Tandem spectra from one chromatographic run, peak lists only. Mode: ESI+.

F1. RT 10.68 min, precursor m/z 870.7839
m/z;rel. int.
158.9621;194
200.9505;184
216.9274;43
226.9512;999
227.9518;50
270.9626;77
270.9799;88
294.9326;90
308.9350;45
312.0388;36
326.9090;66
362.9223;250
363.9324;45
379.9262;32
392.9150;42
406.9535;36
430.8547;40
430.9150;129
445.2674;33
488.8710;43
566.8474;34
868.6943;256

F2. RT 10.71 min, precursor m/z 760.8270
m/z;rel. int.
135.0013;71
158.9632;277
190.9803;53
200.9489;234
216.9181;517
218.9174;179
226.9501;999
284.9201;80
294.9215;81
298.0299;45
336.9344;45
352.8932;247
354.8965;85
362.9312;215
420.8696;63
420.8961;56
421.9017;46
422.8829;57
430.9196;83
553.4894;49
714.4785;49
757.5982;47

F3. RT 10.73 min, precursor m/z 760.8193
m/z;rel. int.
148.8738;36
158.9631;211
200.9505;135
213.0173;53
216.8784;36
216.9228;490
218.9147;155
226.9506;999
227.9555;64
270.9693;59
286.0418;44
294.9347;36
336.9354;36
352.8901;172
354.8954;87
362.9243;90
420.8261;55
420.8888;59
422.8831;39
430.9177;65
470.9679;36
556.7318;34

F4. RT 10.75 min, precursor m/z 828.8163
m/z;rel. int.
120.0080;40
158.9340;35
158.9632;146
200.9531;63
216.9229;290
217.9241;35
218.9157;121
226.9511;999
227.9579;33
270.9814;66
284.9160;102
294.9388;65
336.9250;39
352.8963;215
354.8849;60
362.9232;148
420.8525;69
420.8856;84
422.8769;72
430.8680;34
430.9216;69
713.5036;40

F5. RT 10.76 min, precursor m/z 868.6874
m/z;rel. int.
158.9650;209
200.9465;74
216.9166;101
226.9079;117
226.9519;999
227.9503;39
235.9260;38
255.9702;41
265.9378;37
270.9799;78
312.0485;37
326.8891;56
362.9268;214
392.8778;43
394.8770;55
395.8994;40
422.8799;41
430.9095;96
465.2068;51
472.9061;40
540.8907;39
868.6790;423

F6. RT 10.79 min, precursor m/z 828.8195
m/z;rel. int.
158.9666;248
160.9606;69
200.9540;128
216.9223;567
218.9133;118
226.9526;999
227.9483;66
270.1491;67
284.8990;90
294.9398;175
296.0079;58
352.8942;254
352.9429;71
353.8997;68
354.8878;97
362.8981;97
362.9291;175
419.0070;76
420.8777;217
430.9074;59
488.8582;82
713.4904;66

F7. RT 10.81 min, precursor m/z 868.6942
m/z;rel. int.
158.9622;232
200.9302;51
200.9510;98
216.9221;51
226.8790;36
226.9492;999
270.9781;82
277.0262;40
294.9338;112
315.0046;38
336.9260;73
352.8931;37
362.9310;367
390.9614;45
394.8806;67
430.9059;99
530.8627;46
566.8976;47
570.9634;37
868.6888;423

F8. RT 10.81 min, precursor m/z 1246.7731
m/z;rel. int.
153.0721;63
158.9464;80
158.9637;136
226.9536;999
270.9756;67
362.9180;308
406.9478;100
430.9135;331
431.9149;154
498.9073;230
540.8923;60
566.8311;74
566.8852;218
608.8697;60
634.8299;184
634.8765;252
702.8576;156
770.8185;122
770.8553;198
838.8416;88
906.8500;74
974.8120;94

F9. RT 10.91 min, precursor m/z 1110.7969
m/z;rel. int.
158.9537;97
200.9525;76
226.9492;999
270.9604;98
310.9866;61
362.9266;508
430.9130;867
431.9033;98
432.9047;85
432.9665;77
472.8850;73
472.9202;85
474.8580;80
498.8637;262
498.9002;306
566.8876;449
634.8547;196
634.8826;206
702.8278;130
736.9202;65
770.8540;120
1034.9025;59

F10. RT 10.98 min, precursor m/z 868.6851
m/z;rel. int.
134.9970;48
158.9661;168
200.9474;49
216.9199;36
226.9490;999
227.9538;39
228.9582;51
268.9628;53
270.9709;79
294.9276;48
324.8961;40
336.9195;55
362.8412;44
362.8686;55
362.9229;175
376.9177;36
394.8994;45
404.9106;41
430.9114;131
460.8745;52
608.8639;36
692.8616;45

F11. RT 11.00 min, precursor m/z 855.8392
m/z;rel. int.
135.0008;81
158.9654;167
176.0378;73
176.0637;104
200.9476;109
226.9487;999
243.9398;102
244.9604;56
256.9602;59
270.9729;98
294.9355;66
310.9271;79
312.0034;57
336.9263;79
362.9171;119
380.9426;82
430.9085;73
445.9499;89
447.9077;62
516.9443;56
600.8523;64
852.6775;82

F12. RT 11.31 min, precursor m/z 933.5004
m/z;rel. int.
158.9587;207
186.9898;37
226.9511;999
228.9515;43
254.9448;38
294.9059;42
294.9393;92
311.9410;39
336.9190;36
362.8822;37
362.9158;108
379.1938;37
430.9103;106
462.0584;38
498.8686;55
594.9614;37
676.8541;40

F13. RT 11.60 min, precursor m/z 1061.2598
m/z;rel. int.
158.9573;166
169.0457;59
172.0388;60
200.9567;95
226.9514;999
240.0910;54
270.9773;147
294.9415;128
336.9344;62
362.9271;202
374.0834;56
379.9202;86
430.8520;55
430.9066;70
447.9161;192
472.9165;52
498.8937;109
514.9653;55
583.8743;75
656.0137;57
1059.1821;221
1059.2643;542

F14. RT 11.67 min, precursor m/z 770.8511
m/z;rel. int.
158.9635;165
226.9504;999
227.9528;48
228.9373;15
228.9577;18
294.9417;70
362.9232;121
430.9099;73
498.9037;10
707.5367;12

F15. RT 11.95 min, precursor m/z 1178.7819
m/z;rel. int.
158.9637;129
226.9492;999
243.9430;58
268.9560;53
294.9521;79
362.9228;455
430.9102;934
431.9083;105
447.9301;53
474.9470;87
498.9111;331
566.8857;531
634.7985;83
634.8756;351
702.8233;122
702.8724;205
770.8282;81
772.8546;48
838.8071;125
838.8512;132
906.8076;86
907.8189;49

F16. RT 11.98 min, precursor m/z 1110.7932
m/z;rel. int.
158.9616;84
226.9524;999
270.9922;69
294.9298;275
362.9216;574
430.8275;52
430.9106;900
431.9307;136
432.9231;154
474.9230;58
498.8875;360
499.8356;51
501.9625;53
566.8825;237
567.9018;62
634.8724;186
702.8168;59
702.8598;144
702.9104;56
703.8838;116
770.8505;95
838.8794;53

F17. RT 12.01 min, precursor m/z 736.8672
m/z;rel. int.
134.9996;54
158.9167;36
158.9649;155
162.0422;30
196.0030;41
200.9471;57
226.9503;999
228.9630;31
270.9771;73
294.9396;100
326.9052;32
326.9524;36
353.9247;32
362.8460;33
362.9242;152
401.9495;30
430.8829;52
430.9185;89
498.8877;32
532.9635;35
566.8994;50
621.2502;33

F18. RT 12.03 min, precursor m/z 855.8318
m/z;rel. int.
135.0050;56
158.9625;170
172.9679;46
200.9519;90
226.9517;999
227.9632;103
243.9395;272
255.9847;44
294.9293;88
310.9138;43
310.9469;59
311.9274;128
312.0165;58
336.9051;53
362.9258;182
379.9149;172
394.8643;44
430.9201;86
431.9154;47
447.9027;140
552.4671;44
571.1739;43

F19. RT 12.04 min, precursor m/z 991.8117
m/z;rel. int.
147.9995;58
158.9608;154
200.9553;81
226.9144;69
226.9512;999
243.9297;99
244.9454;63
270.9254;63
270.9803;139
294.9367;140
311.9324;94
312.0447;73
362.9261;167
379.9245;81
430.8992;165
430.9187;189
447.9117;132
448.9234;56
498.8947;74
515.8970;101
566.9017;95
651.8513;70

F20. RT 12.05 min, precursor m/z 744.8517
m/z;rel. int.
135.0024;229
158.9637;253
167.0102;54
191.0285;61
200.9518;999
226.9490;475
238.1534;54
244.9424;57
268.9571;83
270.9773;744
271.1602;54
271.9787;79
336.9212;229
337.8558;65
373.9361;54
379.8625;54
404.9363;83
406.9652;65
447.8848;73
566.1183;63

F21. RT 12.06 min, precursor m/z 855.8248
m/z;rel. int.
134.9970;38
158.9651;114
200.9519;66
226.9536;999
227.9519;74
243.9377;130
270.9636;51
294.9385;148
310.9341;52
311.9293;66
312.0424;39
325.1983;36
362.8689;35
362.9208;113
378.9178;41
379.9245;152
430.9015;49
447.8777;51
447.9034;104
448.8968;36
498.8898;52
853.7531;56

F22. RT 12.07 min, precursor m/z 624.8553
m/z;rel. int.
148.9312;51
158.9686;146
200.9581;144
216.9221;133
217.9376;53
218.9225;142
226.8896;45
226.9558;364
286.9377;65
287.9522;44
352.8921;47
394.9730;46
411.9917;44
413.9680;56
416.9269;44
477.9949;84
540.0041;122
541.0130;54
558.0277;76
621.9156;60
622.0356;999
623.0456;163

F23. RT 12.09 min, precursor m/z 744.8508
m/z;rel. int.
134.9985;87
158.9625;124
200.9515;999
226.9050;78
226.9504;450
243.9464;55
255.9872;57
268.9650;56
269.9897;97
270.9760;524
294.9361;132
336.9294;338
362.9326;106
379.9046;53
404.9120;212
406.9091;52
406.9492;154
430.9117;80
447.8875;56
472.9015;182
474.9351;76
583.8604;51

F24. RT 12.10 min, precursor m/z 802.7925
m/z;rel. int.
120.0075;31
120.9762;42
135.0062;49
158.9370;59
158.9620;335
175.9602;35
200.9534;71
216.9283;59
218.9269;39
226.9495;999
243.9438;57
256.9639;41
260.9409;47
294.9341;98
298.9843;33
328.0171;32
362.9202;181
406.9369;43
430.9157;78
489.8994;45
498.9058;63
556.8689;41

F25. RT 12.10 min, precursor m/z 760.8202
m/z;rel. int.
134.9950;62
158.9635;262
176.0722;54
200.9524;228
201.9500;50
216.9225;443
217.9297;57
218.9188;156
226.9505;999
284.9109;48
294.9363;132
336.9224;84
352.8955;141
353.9017;60
354.8963;49
354.9275;55
362.9167;50
420.8734;63
430.9200;62
437.1882;68
544.4985;49
690.6055;78

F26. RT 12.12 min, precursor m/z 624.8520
m/z;rel. int.
134.9988;59
158.9642;385
159.9680;43
200.9563;155
216.9243;425
218.9208;151
226.9493;543
287.0210;42
352.9448;47
393.9472;43
404.9065;51
415.9776;45
455.9960;72
475.9995;100
477.9891;119
478.9832;61
539.9838;184
540.0132;171
558.0187;54
560.0177;43
622.0283;999
623.0316;256

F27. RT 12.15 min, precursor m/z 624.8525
m/z;rel. int.
134.9991;54
158.9639;100
161.0207;42
200.9501;278
216.8983;129
216.9204;200
218.9137;110
226.9531;364
243.9427;44
270.9728;40
331.9312;42
351.9485;45
352.9029;57
393.9461;57
393.9834;37
477.9702;58
478.0049;43
539.9997;130
558.0208;44
622.0338;999
622.9797;108
623.0285;159

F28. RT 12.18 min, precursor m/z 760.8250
m/z;rel. int.
158.9592;164
184.0715;113
200.9512;336
216.9209;505
218.9044;50
226.9499;999
237.9587;41
285.9210;41
294.9355;63
336.9129;45
336.9325;66
352.8890;83
354.8939;68
362.9033;49
420.8897;61
422.8934;46
430.9147;79
432.8065;51
446.8513;43
757.3876;63

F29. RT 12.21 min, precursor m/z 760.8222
m/z;rel. int.
158.9614;195
200.9526;261
216.9227;459
218.9147;88
226.9512;999
227.9516;32
294.9163;30
336.9210;146
352.8953;142
353.8824;32
354.8822;47
362.8742;49
362.9247;176
404.8774;47
404.9202;49
420.8666;76
422.8724;35
430.9111;39
472.8820;50
472.9161;50
488.8719;31
560.2686;32

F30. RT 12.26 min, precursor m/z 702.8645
m/z;rel. int.
158.9633;194
184.0701;11
226.9507;999
227.9512;39
228.9569;11
294.9399;37
362.9233;109
430.9134;55
498.8947;11

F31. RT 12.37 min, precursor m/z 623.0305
m/z;rel. int.
200.9544;56
289.9435;102
290.9266;57
331.9535;185
349.9657;56
351.9581;107
373.9639;99
393.9654;275
394.9658;63
413.9745;116
415.9749;81
416.9445;60
455.9814;251
457.9736;92
475.9939;171
477.9905;457
478.9644;72
539.9155;98
540.0073;944
541.0137;92
558.0143;323
623.0334;999

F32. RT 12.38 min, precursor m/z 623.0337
m/z;rel. int.
287.9511;66
289.9448;86
290.9397;54
291.9343;55
311.9508;54
329.9575;77
331.9540;151
351.9608;107
352.9506;64
353.9460;79
393.9683;241
413.9717;167
414.9364;62
415.9760;131
455.9907;220
475.9917;203
477.9889;477
478.9776;56
540.0041;999
541.0093;157
558.0105;311
623.0302;732

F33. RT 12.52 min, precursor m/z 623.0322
m/z;rel. int.
245.9352;55
269.9409;66
290.9265;56
331.9545;134
351.9529;68
373.9633;55
393.9680;207
395.9677;53
411.9814;55
413.9767;138
414.9710;75
415.9779;128
455.9883;167
457.9829;71
475.9926;213
477.9885;346
478.9848;59
540.0054;966
540.9995;126
558.0172;289
559.0184;62
623.0328;999

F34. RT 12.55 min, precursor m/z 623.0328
m/z;rel. int.
204.9733;43
245.9357;49
269.9367;51
289.9429;72
290.9275;54
331.9516;104
333.9452;38
351.9637;83
353.9541;51
393.9689;293
413.9760;149
415.9724;141
455.9905;207
457.9817;79
475.9921;229
477.9885;386
478.9910;59
540.0085;999
541.0131;113
558.0186;295
559.0212;68
623.0308;868

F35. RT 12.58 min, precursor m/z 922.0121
m/z;rel. int.
250.9172;52
301.1382;186
302.1204;82
302.1584;70
397.8633;52
622.0029;81
622.0756;56
705.9850;56
789.9997;99
846.5458;54
866.4859;59
922.0153;999

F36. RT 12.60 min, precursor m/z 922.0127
m/z;rel. int.
278.8839;74
301.1147;130
301.1372;244
622.0427;99
922.0126;999

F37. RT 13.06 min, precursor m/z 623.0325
m/z;rel. int.
269.9375;46
289.9444;67
290.9265;46
291.9341;59
331.9532;143
333.9477;43
351.9584;83
353.9545;72
393.9708;250
395.9665;44
413.9768;177
415.9713;150
455.9876;206
457.9786;80
475.9930;222
477.9885;380
478.9903;56
540.0041;953
541.0129;105
558.0154;340
559.0139;44
623.0323;999

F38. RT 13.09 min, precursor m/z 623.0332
m/z;rel. int.
245.9373;39
269.9359;52
289.9446;73
290.9307;62
291.9410;48
331.9509;128
333.9459;49
351.9612;105
353.9546;52
393.9705;235
413.9794;145
415.9698;167
455.9877;204
457.9882;50
475.9958;239
477.9896;398
478.9832;49
540.0058;999
541.0081;104
558.0170;337
559.0183;48
623.0304;853

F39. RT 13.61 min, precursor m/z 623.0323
m/z;rel. int.
289.9422;62
291.9409;54
329.9584;53
331.9522;132
351.9590;89
352.9457;58
353.9552;62
373.9596;56
393.9684;239
395.9633;46
413.9769;170
415.9704;141
455.9853;210
457.9842;74
475.9933;201
477.9901;421
478.9831;65
540.0049;999
541.0092;118
558.0141;328
559.0151;51
623.0307;910

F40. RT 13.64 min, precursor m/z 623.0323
m/z;rel. int.
269.9377;41
287.9485;48
289.9435;73
290.9293;60
331.9528;121
333.9477;42
351.9560;84
353.9572;59
393.9697;235
395.9695;54
413.9766;177
415.9719;133
455.9857;210
457.9844;72
475.9935;227
477.9884;395
478.9887;52
540.0071;999
541.0127;123
558.0167;356
559.0225;47
623.0320;932

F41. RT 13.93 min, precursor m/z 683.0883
m/z;rel. int.
415.8866;47
477.9881;132
539.9482;44
539.9946;127
621.8589;67
622.0236;999
623.0011;118

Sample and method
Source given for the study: animalia
MS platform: maXis
Preparation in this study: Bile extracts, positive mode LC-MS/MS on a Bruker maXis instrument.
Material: bile
Method: positive mode LC-MS/MS, maXis
Study: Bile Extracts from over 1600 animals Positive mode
